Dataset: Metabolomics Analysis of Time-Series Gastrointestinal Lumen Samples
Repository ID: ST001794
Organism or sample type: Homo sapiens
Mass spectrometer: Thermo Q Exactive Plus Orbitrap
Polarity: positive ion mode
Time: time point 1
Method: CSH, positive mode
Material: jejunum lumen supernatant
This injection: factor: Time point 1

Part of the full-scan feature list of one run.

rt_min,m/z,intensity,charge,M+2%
1.96,292.2859,8.1e4,-,-
1.96,297.2415,7.3e4,-,-
1.96,319.2854,8.2e4,-,-
1.97,214.1502,4.2e5,-,-
1.97,158.0351,8.7e4,-,-
1.99,462.3804,8.5e4,-,-
1.99,439.3046,1.1e5,-,-
1.99,590.3950,1.0e5,-,-
1.99,350.8939,8.5e4,-,-
1.99,510.4379,8.4e4,-,-
2.01,214.0304,3.9e5,-,-
2.01,214.9576,1.1e5,-,-
2.01,214.1162,8.6e4,-,-
2.01,415.2130,7.4e4,-,-
2.02,198.1779,1.3e5,-,-
2.03,634.4215,9.2e4,-,-
2.03,302.1417,9.0e4,-,-
2.04,491.2939,1.1e5,-,-
2.04,198.1771,2.4e5,-,-
2.05,198.1962,1.2e5,-,-
2.06,334.3327,2.0e5,-,-
2.06,311.2569,1.2e5,-,-
2.06,463.1322,7.5e4,-,-
2.07,508.1904,9.6e4,-,-
2.07,285.2224,1.6e5,-,-
2.07,196.1619,1.5e5,-,-
2.07,306.3013,1.5e5,1,-
2.08,352.3224,9.5e4,-,-
2.08,214.0609,8.8e4,-,-
2.08,350.3278,7.4e4,-,-
2.10,403.3546,1.6e5,-,-
2.10,289.2747,1.3e5,-,-
2.10,159.0271,1.1e5,-,-
2.10,460.8697,8.3e4,-,-
2.10,214.1499,4.2e5,-,-
2.10,214.1128,1.6e5,-,-
2.10,214.0644,1.3e5,-,-
2.10,197.1683,1.1e5,-,-
2.10,434.0185,9.5e4,-,-
2.10,228.1969,8.7e4,-,-
2.12,214.1468,4.7e5,-,-
2.12,196.1844,7.5e4,-,-
2.12,324.8943,9.2e4,-,-
2.12,416.3749,7.9e4,-,-
2.14,214.0308,3.8e5,-,-
2.14,252.0468,1.5e5,-,-
2.14,196.2195,8.9e4,-,-
2.14,228.2334,7.5e4,-,-
2.17,196.1788,1.7e5,-,-
2.18,380.2786,8.3e4,-,-
2.19,403.3546,3.0e5,1,-
2.19,214.0643,1.1e5,-,-
2.19,305.2486,8.4e4,-,-
2.19,214.1129,1.3e5,-,-
2.20,407.2706,1.1e5,-,-
2.21,492.3547,5.1e5,1,-
2.21,469.2790,3.7e5,1,-
2.21,311.1475,1.7e5,-,-
2.22,214.0347,4.6e5,-,-
2.22,196.1565,1.0e5,-,-
2.23,214.1506,3.1e5,-,-
2.23,198.1774,2.5e5,-,-
2.23,196.1620,1.4e5,-,-
2.23,167.0134,9.5e4,-,-
2.23,196.1220,8.1e4,-,-
2.23,524.3731,1.8e5,1,-
2.24,214.1445,3.2e5,-,-
2.25,214.1164,1.1e5,-,-
2.26,198.1961,1.3e5,-,-
2.26,746.5648,8.4e4,-,-
2.27,702.5384,1.4e5,1,-
2.29,198.1783,1.8e5,-,-
2.29,260.1521,7.8e4,-,-
2.29,658.5125,2.0e5,1,-
2.29,159.0272,9.5e4,-,-
2.29,482.3262,7.2e4,-,-
2.30,196.2191,8.5e4,-,-
2.30,371.3170,8.4e4,-,-
2.30,614.4859,2.6e5,1,-
2.30,196.2214,8.9e4,-,-
2.31,196.1840,7.2e4,-,-
2.32,570.4599,3.1e5,1,-
2.33,418.8815,8.5e4,-,-
2.33,169.1230,7.3e4,-,-
2.33,526.4334,4.8e5,1,-
2.33,460.4014,1.7e5,1,-
2.33,437.3252,1.1e5,-,-
2.33,456.8580,7.8e4,-,-
2.34,294.9401,7.8e4,-,-
2.35,403.3544,2.7e5,1,-
2.35,158.0350,1.1e5,-,-
2.35,341.3177,8.5e4,-,-
2.35,222.1471,8.3e4,-,-
2.36,482.4069,4.2e5,1,-
2.36,492.3548,4.0e5,1,-
2.36,214.1508,3.6e5,-,-
2.36,311.1477,1.5e5,-,-
2.36,200.1652,8.7e4,-,-
2.36,140.9979,8.3e4,-,-
2.36,380.2784,8.2e4,-,-
